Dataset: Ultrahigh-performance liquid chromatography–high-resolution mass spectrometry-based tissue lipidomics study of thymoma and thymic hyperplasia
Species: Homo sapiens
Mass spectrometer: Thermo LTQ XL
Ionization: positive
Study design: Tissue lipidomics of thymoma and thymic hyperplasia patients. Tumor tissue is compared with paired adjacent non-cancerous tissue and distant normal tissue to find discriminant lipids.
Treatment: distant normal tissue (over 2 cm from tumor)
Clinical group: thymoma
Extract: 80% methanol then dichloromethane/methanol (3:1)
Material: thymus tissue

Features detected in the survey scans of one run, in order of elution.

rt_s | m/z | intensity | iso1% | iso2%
1003 | 872.466 | 1.0e4 | - | -
1003 | 873.104 | 1.0e4 | - | -
1003 | 315.399 | 9.7e3 | - | -
1003 | 899.952 | 9.5e3 | - | -
1003 | 900.905 | 7.9e3 | - | -
1003 | 196.670 | 7.4e3 | - | -
1004 | 218.195 | 4.4e4 | 24 | -
1004 | 283.741 | 4.0e4 | - | -
1004 | 873.689 | 3.1e4 | 40 | -
1004 | 920.713 | 3.1e4 | 36 | -
1004 | 218.446 | 2.4e4 | - | -
1004 | 899.700 | 2.4e4 | 55 | -
1004 | 873.642 | 2.3e4 | - | -
1004 | 794.578 | 1.9e4 | - | -
1004 | 224.949 | 1.8e4 | - | -
1004 | 429.292 | 1.8e4 | - | -
1004 | 856.745 | 1.7e4 | 49 | -
1004 | 939.807 | 1.5e4 | 60 | -
1004 | 618.179 | 1.4e4 | - | -
1004 | 965.901 | 1.4e4 | - | -
1004 | 873.632 | 1.4e4 | - | -
1004 | 198.640 | 1.3e4 | - | -
1004 | 198.644 | 1.3e4 | - | -
1004 | 241.478 | 1.1e4 | - | -
1004 | 872.538 | 1.0e4 | 126 | -
1004 | 982.875 | 8.9e3 | - | -
1004 | 158.081 | 7.9e3 | - | -
1004 | 103.092 | 6.9e4 | - | -
1004 | 900.767 | 4.0e4 | 42 | -
1004 | 273.493 | 3.1e4 | - | -
1004 | 872.570 | 2.3e4 | 123 | -
1004 | 198.649 | 1.7e4 | - | -
1004 | 956.858 | 1.6e4 | - | -
1004 | 899.006 | 1.6e4 | - | -
1004 | 872.527 | 1.2e4 | 119 | -
1004 | 873.069 | 1.2e4 | - | -
1004 | 916.792 | 1.1e4 | - | -
1004 | 826.696 | 9.9e3 | - | -
1004 | 899.019 | 9.5e3 | - | -
1004 | 198.639 | 7.7e3 | - | -
1005 | 198.652 | 2.0e4 | - | -
1005 | 900.854 | 1.8e4 | - | -
1005 | 914.789 | 1.4e4 | - | -
1005 | 942.807 | 1.1e4 | 70 | -
1005 | 975.818 | 1.0e4 | - | -
1005 | 936.798 | 8.8e3 | - | -
1005 | 231.116 | 8.0e3 | - | -
1005 | 198.659 | 5.9e3 | - | -
1006 | 893.696 | 5.6e4 | 52 | 25
1006 | 919.710 | 3.7e4 | - | -
1006 | 196.756 | 3.3e4 | - | -
1006 | 926.855 | 1.1e4 | - | -
1007 | 378.999 | 6.5e3 | - | -
1007 | 251.143 | 5.7e3 | - | -
1008 | 119.089 | 6.6e3 | - | -
1008 | 632.631 | 6.5e3 | - | -
1008 | 302.305 | 6.1e3 | - | -
1008 | 359.370 | 5.4e3 | - | -
1008 | 128.070 | 4.9e3 | - | -
1008 | 280.263 | 3.8e3 | - | -
1009 | 502.314 | 9.2e3 | - | -
1009 | 136.061 | 7.2e3 | - | -
1009 | 819.724 | 6.9e3 | - | -
1009 | 116.106 | 6.9e3 | - | -
1009 | 734.735 | 6.3e3 | - | -
1009 | 166.086 | 4.2e3 | - | -
1009 | 172.096 | 3.7e3 | - | -
1009 | 125.070 | 3.1e3 | - | -
1010 | 105.648 | 3.7e4 | 14 | -
1010 | 105.759 | 1.8e4 | - | -
1010 | 955.768 | 9.8e3 | 62 | -
1010 | 250.971 | 3.7e3 | - | -
1010 | 464.372 | 3.7e3 | - | -
1011 | 102.869 | 6.1e4 | - | -
1011 | 940.828 | 1.7e4 | 54 | -
1011 | 977.832 | 1.7e4 | - | -
1011 | 891.739 | 9.9e3 | 57 | -
1011 | 813.692 | 9.9e3 | 55 | -
1011 | 839.706 | 8.8e3 | 71 | -
1011 | 360.361 | 8.6e3 | - | -
1011 | 162.148 | 7.7e3 | - | -
1011 | 924.841 | 7.3e3 | - | -
1011 | 388.340 | 5.5e3 | - | -
1011 | 1005.863 | 4.2e3 | - | -
1011 | 301.140 | 3.9e3 | - | -
1011 | 907.711 | 3.5e3 | - | -
1011 | 267.982 | 3.5e3 | - | -
1011 | 220.039 | 3.5e3 | - | -
1011 | 244.190 | 3.5e3 | - | -
1012 | 912.798 | 4.9e4 | 65 | -
1012 | 105.871 | 2.0e4 | - | -
1012 | 865.723 | 1.2e4 | 65 | -
1012 | 945.726 | 8.4e3 | 84 | -
1012 | 109.075 | 3.6e3 | - | -
1013 | 324.216 | 3.8e4 | 18 | -
1013 | 929.752 | 2.2e4 | 61 | -
1013 | 924.769 | 8.1e3 | - | -
1013 | 113.107 | 6.6e3 | - | -
1013 | 808.761 | 6.6e3 | - | -
1013 | 855.682 | 4.7e3 | - | -
